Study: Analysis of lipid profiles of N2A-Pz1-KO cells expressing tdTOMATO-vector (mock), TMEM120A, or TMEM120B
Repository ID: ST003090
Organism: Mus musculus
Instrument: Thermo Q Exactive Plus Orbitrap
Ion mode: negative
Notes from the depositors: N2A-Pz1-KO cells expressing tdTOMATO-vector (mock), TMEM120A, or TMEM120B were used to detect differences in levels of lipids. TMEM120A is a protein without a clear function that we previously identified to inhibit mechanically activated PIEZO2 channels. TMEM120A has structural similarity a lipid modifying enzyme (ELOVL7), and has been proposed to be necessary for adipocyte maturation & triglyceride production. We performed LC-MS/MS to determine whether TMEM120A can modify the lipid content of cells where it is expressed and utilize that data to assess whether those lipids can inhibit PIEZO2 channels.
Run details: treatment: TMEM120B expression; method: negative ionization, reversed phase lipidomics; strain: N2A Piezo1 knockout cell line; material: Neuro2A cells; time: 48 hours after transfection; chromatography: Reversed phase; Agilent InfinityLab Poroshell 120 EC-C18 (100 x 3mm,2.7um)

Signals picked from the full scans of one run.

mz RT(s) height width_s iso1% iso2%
880.646 848 2.6e5 11 - -
824.577 848 1.2e5 14 - -
884.641 848 1.1e5 16 50 -
564.536 848 1.0e5 7 - -
580.396 848 8.1e4 18 - -
289.031 848 5.5e4 21 - -
994.254 848 2.0e5 10 39 32
1022.276 848 7.3e4 9 - -
839.567 848 5.5e4 3 - -
819.633 849 3.8e5 17 - -
450.440 849 1.8e5 11 - -
740.561 849 1.5e5 15 - -
910.647 849 1.0e5 12 - -
686.573 849 8.9e4 7 - -
835.567 849 6.9e4 9 - -
851.606 849 6.5e4 12 - -
727.530 849 6.1e4 14 - -
229.969 849 5.4e4 6 - -
811.568 849 5.3e4 9 - -
1021.273 850 1.6e5 8 - -
651.912 850 9.4e4 20 - -
815.565 850 6.3e4 7 - -
847.412 850 5.3e4 10 - -
934.656 851 1.9e5 11 55 -
579.394 851 1.7e5 17 - -
831.660 851 1.5e5 15 54 -
849.318 851 1.0e5 11 - -
932.698 851 7.8e4 13 - -
647.573 851 6.8e4 6 - -
717.564 851 1.7e5 10 28 -
602.509 851 1.5e5 10 - -
419.389 851 1.0e5 12 - -
643.496 851 9.7e4 7 - -
556.539 851 7.4e4 11 - -
356.281 851 5.1e4 3 - -
626.528 852 1.3e5 12 - -
754.623 852 1.1e5 15 - -
881.650 852 1.2e5 9 - -
834.565 852 1.1e5 13 - -
923.660 852 1.0e5 16 - -
834.624 852 1.0e5 9 - -
807.552 852 9.1e4 10 - -
1080.315 852 8.7e4 12 - -
467.410 852 4.9e4 5 - -
1166.772 853 5.3e4 7 - -
225.150 853 4.8e4 9 - -
954.646 853 3.1e5 12 53 -
782.572 853 2.6e5 9 39 -
859.647 853 2.1e5 9 - -
875.617 853 1.3e5 14 64 -
601.460 853 1.1e5 9 - -
845.650 853 9.2e4 5 - -
810.565 853 8.9e4 15 - -
858.653 853 7.8e4 8 - -
834.531 853 7.0e4 12 - -
885.645 853 5.8e4 7 - -
716.561 854 3.5e5 12 - -
780.585 854 1.8e5 9 - -
699.543 854 1.6e5 13 - -
481.426 854 1.1e5 13 34 -
828.565 854 8.6e4 10 - -
766.578 854 6.9e4 13 - -
555.442 854 2.1e5 10 - -
858.682 854 1.9e5 13 31 -
652.579 854 1.6e5 9 - -
627.512 854 1.5e5 9 - -
876.577 854 9.0e4 11 - -
602.464 854 8.7e4 8 - -
427.054 854 7.1e4 25 - -
729.620 854 6.0e4 5 - -
888.573 854 5.6e4 14 - -
861.645 855 3.6e5 14 29 -
888.634 855 3.4e5 14 - -
699.522 855 2.0e5 11 - -
653.547 855 1.9e5 10 42 -
1030.744 855 6.9e4 9 - -
594.963 855 5.2e4 4 - -
1163.753 855 4.9e4 6 - -
639.577 855 9.2e4 16 - -
297.280 855 6.4e4 18 - -
892.609 855 5.8e4 8 - -
309.280 855 5.7e4 7 - -
899.660 856 3.5e5 15 - -
857.678 856 3.2e5 16 - -
809.639 856 2.2e5 12 19 -
869.651 856 1.2e5 7 - -
947.341 856 9.6e4 6 - -
556.445 856 8.9e4 12 - -
410.408 856 7.0e4 11 - -
821.569 856 5.9e4 6 - -
889.637 856 2.0e5 12 - -
820.587 856 2.0e5 11 69 -
760.584 856 1.5e5 11 - -
782.587 856 1.5e5 9 47 -
705.678 856 1.3e5 10 42 -
628.480 856 8.3e4 12 - -
315.254 856 5.0e4 7 - -
852.577 857 1.5e5 11 51 -
742.576 857 1.5e5 11 47 -
669.511 857 1.2e5 10 46 -
624.919 857 5.7e4 14 - -
857.650 857 2.9e5 16 - -
638.573 857 2.4e5 12 - -
946.338 857 2.0e5 10 - -
758.573 857 1.8e5 11 - -
922.657 857 1.3e5 12 - -
810.608 857 7.8e4 17 62 -
676.590 857 7.3e4 10 - -
641.547 857 5.8e4 7 - -
868.647 858 1.6e5 15 - -
900.663 858 1.2e5 9 - -
890.640 858 6.2e4 10 - -
601.526 858 5.6e4 7 - -
705.565 858 3.8e5 10 36 -
886.657 858 2.8e5 17 51 21
759.580 858 2.7e5 11 - -
883.666 858 1.0e5 14 - -
682.429 858 7.3e4 9 85 -
687.522 858 7.2e4 12 - -
996.653 858 6.1e4 9 - -
286.000 858 5.3e4 15 - -
466.471 859 1.3e5 23 - -
407.389 859 1.3e5 11 - -
537.488 859 1.0e5 11 - -
654.495 859 1.0e5 9 - -
696.532 859 8.1e4 11 - -
594.963 859 4.9e4 9 - -
599.529 859 1.8e5 10 - -
844.646 859 1.4e5 23 - -
345.282 859 1.3e5 53 - -
239.060 859 1.3e5 59 - -
568.531 859 7.4e4 10 - -
613.505 859 5.5e4 7 - -
622.542 859 5.3e4 10 - -
976.666 859 5.0e4 5 - -
725.537 860 2.4e5 11 - -
313.078 860 8.6e4 44 - -
431.048 860 6.7e4 32 - -
293.179 860 5.0e4 3 - -
894.662 860 3.7e5 15 56 22
835.620 860 3.6e5 17 42 16
848.687 860 9.4e4 11 - -
785.594 860 7.0e4 10 - -
1118.293 860 6.7e4 10 - -
201.026 860 4.9e4 7 - -
908.698 861 2.5e5 12 52 -
735.579 861 1.0e5 9 63 -
538.520 861 8.2e4 11 - -
611.573 861 7.4e4 10 - -
318.905 861 6.5e4 37 - -
906.662 861 6.3e4 9 - -
882.661 861 1.7e5 13 - -
695.529 861 1.4e5 12 - -
622.520 861 6.6e4 11 - -
389.289 861 6.5e4 30 - -
461.015 861 5.3e4 20 - -
813.584 862 1.6e5 15 - -
527.395 862 1.0e5 10 - -
627.476 862 9.3e4 10 - -
645.558 862 8.9e4 10 - -
600.532 862 6.6e4 8 - -
821.633 862 6.3e4 11 - -
764.547 862 6.3e4 5 - -
557.478 862 6.0e4 10 - -
808.602 862 3.1e5 15 - -
874.700 862 2.0e5 6 - -
927.680 862 1.3e5 13 56 -
845.649 862 9.9e4 10 - -
702.605 862 6.8e4 9 - -
583.494 862 5.7e4 12 - -
738.508 862 5.0e4 6 - -
253.145 862 4.9e4 16 - -
809.605 863 2.7e5 16 - -
568.550 863 1.4e5 10 - -
761.597 863 5.8e4 7 - -
527.447 863 4.8e4 8 - -
820.646 863 1.6e5 16 - -
784.588 863 9.3e4 12 - -
708.582 863 6.1e4 5 - -
836.582 863 6.0e4 16 - -
649.539 863 5.6e4 5 - -
825.605 864 1.4e5 10 70 -
713.537 864 8.1e4 13 - -
810.598 864 8.0e4 15 - -
312.299 864 4.8e4 10 - -
567.547 865 3.8e5 10 - -
812.581 865 3.7e5 15 - -
639.521 865 1.9e5 13 36 -
675.668 865 1.2e5 12 - -
721.544 865 8.6e4 12 - -
814.587 865 5.4e4 6 - -
747.575 865 5.2e4 5 - -
834.618 865 4.9e4 3 - -
953.698 865 2.3e5 15 - -
877.666 865 2.2e5 13 - -
690.573 865 9.6e4 12 - -
288.998 865 7.1e4 19 - -
677.493 865 6.9e4 12 - -
740.642 865 5.0e4 9 - -
933.709 866 1.3e5 17 - -
704.512 866 8.0e4 11 - -
239.096 866 5.4e4 8 - -
934.713 866 2.1e5 14 - -
999.573 866 9.9e4 8 39 -
940.667 866 8.9e4 17 - -
459.403 866 5.8e4 4 - -
594.547 866 5.6e4 11 - -
627.568 866 5.2e4 4 - -
956.661 867 3.2e5 15 - -
924.673 867 1.2e5 18 - -
1033.763 867 1.2e5 12 - -
423.412 867 1.1e5 8 - -
838.598 867 1.1e5 12 - -
429.051 867 1.0e5 129 - -
226.058 867 8.8e4 32 - -
821.649 867 7.7e4 18 - -
458.410 867 7.5e4 9 - -
629.516 867 7.3e4 8 - -
852.613 867 6.6e4 15 - -
592.567 867 6.4e4 10 - -
653.492 867 5.8e4 8 - -
676.671 867 5.7e4 9 - -
500.417 867 5.6e4 4 - -
926.613 867 5.5e4 13 - -
211.134 867 5.5e4 18 - -
877.632 867 2.1e5 13 - -
936.672 867 1.8e5 12 62 -
847.649 867 1.0e5 6 - -
501.414 867 9.3e4 8 - -
478.396 867 7.5e4 8 - -
455.411 867 6.9e4 9 - -
909.681 867 6.1e4 9 - -
749.596 867 5.4e4 9 - -
714.604 868 1.4e5 6 71 -
431.366 868 8.1e4 10 - -
941.670 868 6.5e4 7 - -
241.145 868 5.3e4 9 - -
801.613 868 5.1e4 7 - -
672.530 868 1.2e5 10 - -
1129.594 868 9.7e4 12 - -
636.594 868 9.2e4 10 - -
925.676 868 6.6e4 15 - -
503.408 868 6.4e4 7 - -
897.709 868 6.0e4 7 - -
758.599 869 2.7e5 11 - -
488.895 869 1.7e5 354 - -
851.617 869 1.1e5 11 - -
663.533 869 5.5e4 11 - -
1034.766 869 5.3e4 8 - -
397.396 869 3.1e5 9 - -
457.407 869 2.6e5 9 - -
1032.760 869 1.7e5 10 - -
954.702 869 1.2e5 13 - -
878.635 869 8.7e4 17 - -
671.527 870 2.6e5 10 - -
982.677 870 1.5e5 15 69 -
908.677 870 1.0e5 12 - -
746.573 870 5.9e4 2 - -
738.598 870 5.8e4 5 - -
840.579 870 4.9e4 7 - -
255.160 870 4.8e4 16 - -
860.698 870 3.6e5 12 27 -
477.392 870 2.0e5 11 - -
957.665 870 2.0e5 13 - -
665.536 870 1.9e5 17 52 -
884.678 870 1.5e5 14 63 -
463.452 870 8.9e4 15 - -
431.337 870 8.9e4 36 - -
583.567 870 8.4e4 12 - -
759.602 870 7.6e4 7 - -
605.473 870 6.0e4 6 - -
680.612 871 2.5e5 10 - -
603.476 871 1.6e5 9 - -
317.250 871 1.2e5 48 - -
699.579 871 1.1e5 11 - -
582.547 871 8.9e4 11 - -
747.724 871 8.8e4 10 - -
690.554 871 8.4e4 9 - -
670.531 871 7.7e4 10 - -
1038.785 871 6.1e4 7 - -
768.593 871 5.4e4 12 - -
477.468 871 3.0e5 13 34 -
744.591 871 2.6e5 12 53 -
850.614 871 1.4e5 12 - -
820.608 871 1.4e5 13 - -
288.994 871 1.1e5 7 - -
856.692 871 1.0e5 16 - -
903.647 871 8.7e4 14 70 -
950.690 871 8.5e4 14 - -
854.593 871 7.6e4 12 - -
664.588 871 7.3e4 15 - -
618.583 871 6.0e4 5 - -
839.602 871 5.9e4 9 - -
316.908 871 5.6e4 6 - -
909.644 871 4.8e4 5 - -
822.603 872 3.2e5 11 54 -
631.488 872 1.4e5 11 - -
737.595 872 1.4e5 10 - -
1011.766 872 9.4e4 9 - -
876.629 872 8.1e4 11 - -
785.609 872 5.4e4 7 - -
227.054 872 1.8e5 33 - -
740.620 872 1.3e5 10 - -
632.492 872 1.1e5 9 - -
962.690 872 8.6e4 13 89 -
682.573 872 6.1e4 3 - -
866.594 872 5.4e4 7 - -
926.688 873 3.4e5 14 - -
680.577 873 3.4e5 9 - -
715.553 873 3.1e5 11 - -
654.559 873 2.6e5 10 - -
492.487 873 2.1e5 13 21 -
728.577 873 2.0e5 15 - -
604.479 873 7.5e4 9 - -
782.610 873 3.5e5 12 - -
700.518 873 1.8e5 9 29 -
674.503 873 1.2e5 10 - -
690.605 873 8.5e4 18 - -
1012.770 873 8.4e4 10 - -
724.647 873 7.7e4 12 - -
1130.597 873 5.4e4 10 - -
941.699 873 4.9e4 5 - -
901.601 873 4.8e4 8 - -
766.638 874 1.7e5 11 - -
696.548 874 1.4e5 9 - -
770.609 874 9.1e4 14 - -
787.612 874 2.1e5 11 50 -
874.083 874 9.0e4 8 79 -
880.610 874 8.0e4 16 - -
683.586 874 7.1e4 11 - -
689.551 874 5.5e4 4 - -
760.516 874 5.0e4 5 - -
927.692 875 1.9e5 12 - -
783.613 875 1.7e5 10 - -
716.556 875 1.7e5 11 - -
962.785 875 1.3e5 10 68 -
707.630 875 8.7e4 8 - -
1037.782 875 7.7e4 9 - -
642.560 875 5.6e4 5 - -
848.620 875 2.5e5 13 - -
689.538 875 1.6e5 16 55 -
669.579 875 1.1e5 10 - -
447.421 875 1.1e5 12 - -
767.641 875 9.3e4 11 - -
811.622 875 9.0e4 21 - -
644.599 875 7.0e4 6 - -
523.452 875 6.9e4 9 - -
270.252 875 5.0e4 6 - -
846.663 876 3.3e5 19 60 -
724.563 876 2.0e5 9 - -
706.562 876 1.4e5 5 - -
682.562 876 1.4e5 11 - -
739.611 876 1.1e5 14 - -
874.585 876 1.1e5 9 64 -
896.678 876 8.7e4 13 - -
951.694 876 5.6e4 10 - -
289.031 876 5.4e4 288 - -
863.688 876 1.1e5 11 - -
232.975 876 6.4e4 21 - -
709.601 876 5.7e4 10 - -
477.027 876 5.3e4 14 - -
473.283 876 5.0e4 7 - -
722.563 877 1.2e5 10 - -
763.612 877 1.2e5 11 - -
810.617 877 9.0e4 10 - -
838.640 877 6.2e4 6 - -
286.000 877 4.9e4 3 - -
656.557 877 4.8e4 4 - -
701.514 877 4.8e4 4 - -
942.682 877 2.0e5 13 - -
849.625 877 1.8e5 15 - -
726.533 877 1.3e5 10 - -
685.543 877 1.2e5 9 - -
658.507 877 6.8e4 11 - -
409.405 878 3.9e5 12 29 -
747.559 878 2.5e5 9 54 -
916.666 878 1.5e5 10 59 -
887.090 878 5.9e4 3 - -
468.247 878 4.9e4 8 - -
723.559 879 3.8e5 11 - -
741.568 879 2.9e5 11 61 -
955.714 879 2.8e5 12 - -
927.610 879 2.8e5 10 39 -
1044.602 879 1.8e5 10 - -
888.673 879 1.8e5 15 56 -
922.693 879 1.5e5 12 63 -
863.653 879 1.4e5 13 - -
695.596 879 1.3e5 11 45 -
766.572 879 1.2e5 10 - -
885.709 879 9.0e4 11 - -
569.526 879 6.5e4 10 - -
930.584 879 6.5e4 7 - -
897.682 879 6.2e4 7 - -
764.615 879 6.1e4 6 - -
1047.577 879 6.0e4 6 - -
682.528 879 3.3e5 13 45 -
706.528 879 3.2e5 11 43 -
667.608 879 1.9e5 11 - -
1029.611 879 1.4e5 11 - -
1127.598 879 1.1e5 12 - -
